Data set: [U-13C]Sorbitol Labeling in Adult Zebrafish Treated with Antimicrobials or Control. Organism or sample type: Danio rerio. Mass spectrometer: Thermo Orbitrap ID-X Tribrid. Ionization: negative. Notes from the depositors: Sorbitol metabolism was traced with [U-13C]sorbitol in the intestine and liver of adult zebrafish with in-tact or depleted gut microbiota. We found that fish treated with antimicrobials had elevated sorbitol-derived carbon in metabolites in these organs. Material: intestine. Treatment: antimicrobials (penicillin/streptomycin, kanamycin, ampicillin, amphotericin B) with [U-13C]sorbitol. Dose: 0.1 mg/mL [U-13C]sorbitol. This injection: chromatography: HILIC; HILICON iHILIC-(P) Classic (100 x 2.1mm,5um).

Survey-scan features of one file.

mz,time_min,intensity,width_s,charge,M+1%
78.959,11.09,2.1e6,4,-,-
96.970,11.11,5.8e6,10,-,-
194.947,11.11,1.0e6,8,-,-
176.937,11.11,4.2e5,8,-,-
292.925,11.11,2.6e5,7,-,-
78.959,11.12,2.1e6,6,1,0
347.041,11.15,3.2e5,11,-,-
96.970,11.21,4.3e6,2,1,0
78.959,11.21,1.7e6,2,-,-
112.986,11.21,2.5e5,2,-,-
119.036,11.21,2.1e5,2,1,2
96.970,11.23,3.9e6,5,1,0
78.959,11.23,1.5e6,6,-,-
112.986,11.25,3.3e5,4,-,-
96.970,11.32,1.5e6,2,-,-
112.986,11.32,3.6e5,2,1,1
78.959,11.33,5.6e5,2,-,-
96.970,11.34,1.4e6,4,-,-
112.986,11.34,3.8e5,2,1,1
78.959,11.35,5.1e5,8,-,-
119.035,11.39,6.3e5,2,1,3
96.970,11.41,9.9e5,5,-,-
119.035,11.43,6.6e5,2,1,3
96.970,11.45,6.4e5,2,-,-
112.986,11.45,3.9e5,2,-,-
119.035,11.46,7.0e5,10,1,2
96.970,11.47,6.0e5,4,-,-
112.986,11.47,4.1e5,5,-,-
141.017,11.49,1.5e6,27,-,-
112.986,11.49,4.0e5,2,-,-
89.025,11.50,1.5e5,10,-,-
96.970,11.51,4.6e5,3,-,-
112.986,11.56,3.9e5,5,-,-
147.030,11.58,2.0e5,9,1,2
78.959,11.59,4.9e5,4,-,-
96.970,11.61,4.8e5,4,-,-
210.029,11.62,9.8e5,8,1,2
78.959,11.62,5.1e5,2,-,-
78.959,11.64,5.1e5,6,-,-
96.970,11.64,4.5e5,2,-,-
141.017,11.65,1.4e6,7,-,-
112.986,11.65,3.4e5,3,-,-
119.035,11.67,7.2e5,2,-,-
112.986,11.68,3.7e5,6,-,-
606.075,11.70,1.1e6,8,1,21
302.534,11.70,8.4e5,7,2,21
119.035,11.72,7.5e5,11,1,2
112.986,11.73,3.1e5,2,-,-
78.959,11.73,1.6e5,8,-,-
112.986,11.75,3.3e5,2,-,-
96.970,11.77,1.9e5,8,-,-
112.986,11.78,3.8e5,2,-,-
145.014,11.79,6.4e5,2,-,-
101.024,11.79,1.7e5,2,1,1
145.014,11.82,6.5e5,5,1,4
101.025,11.82,1.7e5,6,1,1
112.986,11.85,4.1e5,9,-,-
259.023,11.87,2.0e5,8,1,3
426.023,11.88,5.8e5,9,1,8
96.970,11.88,1.6e5,4,-,-
141.017,11.90,1.5e6,11,-,-
119.035,11.91,7.5e5,4,1,3
119.035,11.94,7.4e5,4,-,-
112.986,11.94,4.1e5,5,1,1
141.017,11.99,1.6e6,17,-,-
112.986,12.00,3.7e5,3,-,-
112.986,12.02,4.0e5,7,-,-
89.025,12.02,1.5e5,2,-,-
119.035,12.03,6.7e5,5,-,-
174.957,12.09,1.7e5,4,-,-
133.014,12.11,6.4e6,3,1,0
115.004,12.11,4.8e5,3,-,-
115.004,12.13,5.1e5,2,-,-
133.014,12.14,6.9e6,8,1,5
119.035,12.15,2.6e5,2,-,-
112.986,12.15,2.6e5,2,-,-
141.017,12.19,1.2e6,2,-,-
115.004,12.19,5.3e5,7,-,-
112.986,12.21,3.1e5,5,-,-
119.035,12.24,5.7e5,7,1,1
112.986,12.27,3.7e5,2,-,-
133.014,12.30,1.6e6,4,-,-
115.004,12.36,5.0e5,8,1,2
119.035,12.38,6.7e5,2,1,2
115.004,12.38,5.2e5,2,1,2
119.035,12.45,7.0e5,2,1,3
112.986,12.47,4.2e5,13,-,-
115.004,12.47,2.4e5,2,-,-
119.035,12.48,7.1e5,4,-,-
89.024,12.56,1.5e5,5,1,1
119.035,12.58,7.2e5,2,-,-
141.017,12.60,1.7e6,24,-,-
112.986,12.64,4.0e5,4,-,-
141.017,12.66,1.7e6,4,-,-
119.035,12.67,7.6e5,3,-,-
259.023,12.67,3.9e5,10,1,4
119.035,12.69,7.5e5,8,-,-
119.035,12.73,7.5e5,15,-,-
112.986,12.75,4.4e5,10,-,-
89.024,12.82,1.5e5,5,-,-
112.986,12.83,4.3e5,11,-,-
89.025,12.87,1.5e5,3,-,-
119.035,12.97,7.5e5,7,-,-
174.957,12.99,3.3e5,65,1,1
112.986,13.02,4.3e5,2,-,-
112.986,13.04,4.2e5,2,-,-
89.024,13.06,1.5e5,4,-,-
112.986,13.07,4.3e5,8,-,-
119.035,13.09,7.4e5,13,-,-
89.025,13.09,1.5e5,4,1,1
89.024,13.12,1.5e5,7,-,-
259.023,13.14,2.5e5,8,1,3
112.986,13.20,4.1e5,7,-,-
156.991,13.38,1.5e7,17,1,0
157.994,13.38,6.8e5,15,-,-
254.969,13.38,3.9e5,10,1,2
352.946,13.38,2.5e5,9,1,4
408.868,13.42,1.6e5,8,1,4
158.989,13.43,1.2e6,10,-,-
272.935,13.43,2.0e5,9,1,2
156.994,13.43,1.7e5,15,-,-
310.891,13.44,9.7e5,9,1,1
212.913,13.45,1.9e6,12,1,0
174.957,13.48,9.3e6,22,1,1
96.960,13.48,3.3e5,3,-,-
96.960,13.49,3.5e5,3,-,-
350.922,13.50,1.5e5,13,-,-
156.947,13.51,1.0e6,58,-,-
119.035,13.51,7.8e5,12,-,-
96.960,13.55,8.1e5,7,-,-
294.917,13.58,3.7e5,8,-,-
141.017,13.58,1.1e7,5,-,-
142.021,13.62,5.7e5,3,-,-
119.035,13.62,5.1e5,3,-,-
196.939,13.67,1.4e6,19,1,0
141.017,13.68,1.4e7,13,1,5
223.021,13.70,7.7e5,12,1,2
278.943,13.70,5.3e5,13,-,-
256.961,13.70,2.4e5,19,1,1
305.024,13.70,1.6e5,7,1,3
99.007,13.71,1.8e5,11,-,-
99.007,13.78,1.7e5,3,-,-
112.986,13.80,1.7e5,8,-,-
141.017,13.82,7.3e6,2,-,-
174.957,13.83,4.7e6,3,-,-
112.986,13.87,1.8e5,3,-,-
141.017,13.88,4.4e6,2,-,-
112.986,13.90,2.4e5,3,-,-
119.035,13.94,3.1e5,2,-,-
112.986,13.97,3.1e5,5,-,-
112.986,14.01,3.1e5,2,-,-
119.035,14.03,4.2e5,4,1,1
350.922,14.06,2.1e5,62,-,-
141.017,14.07,1.4e6,5,-,-
112.986,14.17,3.5e5,12,-,-
112.986,14.19,3.5e5,4,-,-
112.986,14.27,3.7e5,5,1,1
141.017,14.28,1.0e6,20,-,-
119.035,14.28,5.2e5,4,1,2
112.986,14.39,3.5e5,3,-,-
112.986,14.41,3.6e5,11,-,-
119.035,14.42,4.6e5,2,1,2
191.020,14.44,1.5e6,12,1,5
119.035,14.61,5.6e5,6,-,-
156.946,14.61,4.3e5,4,-,-
112.986,14.62,3.8e5,7,-,-
141.017,14.65,8.4e5,13,-,-
112.986,14.78,3.7e5,2,-,-
119.035,14.79,5.9e5,2,-,-
141.017,14.84,8.1e5,10,-,-
112.986,14.85,4.0e5,5,-,-
119.035,14.86,5.8e5,3,-,-
156.946,14.88,4.2e5,2,-,-
145.098,14.88,2.8e5,15,1,3
174.957,14.95,3.5e6,3,-,-
112.986,14.99,4.0e5,13,-,-
156.946,15.05,3.9e5,3,1,0
119.035,15.10,6.2e5,19,-,-
156.946,15.10,3.8e5,3,-,-
112.986,15.11,3.9e5,4,-,-
173.105,15.15,2.7e5,17,1,3
119.035,15.17,5.9e5,2,1,2
112.986,15.23,3.9e5,5,-,-
112.986,15.32,4.0e5,5,-,-
119.035,15.33,6.3e5,10,-,-
141.017,15.36,7.0e5,3,-,-
112.986,15.36,3.9e5,2,-,-
141.017,15.41,7.4e5,5,-,-
112.986,15.42,4.1e5,8,-,-
141.017,15.47,7.2e5,4,-,-
112.986,15.52,3.9e5,2,-,-
141.017,15.59,6.9e5,2,-,-
119.035,15.61,6.6e5,15,-,-
112.986,15.64,4.4e5,6,-,-
119.035,15.74,6.3e5,4,-,-
112.986,15.74,3.8e5,2,-,-
141.017,15.75,7.1e5,14,-,-
112.986,15.77,3.9e5,5,-,-
119.035,15.79,6.7e5,5,1,3
156.946,15.86,3.2e5,3,-,-
